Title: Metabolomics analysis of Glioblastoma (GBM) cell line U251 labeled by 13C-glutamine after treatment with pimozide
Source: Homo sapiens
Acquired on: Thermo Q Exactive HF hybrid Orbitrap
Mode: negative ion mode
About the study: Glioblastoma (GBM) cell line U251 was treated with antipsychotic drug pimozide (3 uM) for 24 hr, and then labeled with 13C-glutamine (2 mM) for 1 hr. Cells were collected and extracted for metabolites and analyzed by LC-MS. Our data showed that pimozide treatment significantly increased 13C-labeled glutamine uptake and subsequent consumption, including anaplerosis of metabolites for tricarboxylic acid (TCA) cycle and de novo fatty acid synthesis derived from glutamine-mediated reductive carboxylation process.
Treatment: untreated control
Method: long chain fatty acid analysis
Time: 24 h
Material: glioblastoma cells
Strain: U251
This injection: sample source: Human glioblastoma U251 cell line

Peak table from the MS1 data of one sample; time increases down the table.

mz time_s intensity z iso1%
725.393 517 6.1e4 - -
362.292 517 2.2e5 1 20
339.182 518 1.3e5 - -
248.582 518 7.2e4 - -
257.213 518 1.2e5 - -
501.038 518 9.6e4 - -
533.047 518 7.9e4 - -
322.994 518 1.1e5 - -
311.014 518 6.6e4 - -
414.261 518 7.2e4 - -
283.192 518 1.6e5 - -
317.005 518 9.1e4 - -
390.286 519 1.6e5 - -
341.234 519 4.1e5 1 23
376.272 519 1.5e5 - -
329.233 519 1.0e5 - -
529.031 519 7.4e4 - -
222.078 519 6.3e4 - -
423.153 519 2.9e5 - -
503.115 519 2.2e5 - -
473.003 519 9.2e4 - -
353.005 519 8.3e4 - -
371.016 519 1.1e5 - -
615.317 519 1.1e5 1 32
483.008 519 7.9e4 - -
465.018 519 7.8e4 - -
225.186 519 6.6e4 - -
499.172 520 2.6e5 - -
457.208 520 1.7e5 1 23
487.020 520 1.3e5 - -
485.104 520 8.5e4 1 43
355.170 520 7.2e4 - -
377.003 520 7.2e4 - -
424.156 520 6.7e4 - -
481.181 520 6.4e4 - -
343.001 520 8.6e4 - -
451.040 520 8.2e4 - -
302.988 520 6.7e4 - -
422.159 520 1.8e5 - -
255.161 520 1.2e5 - -
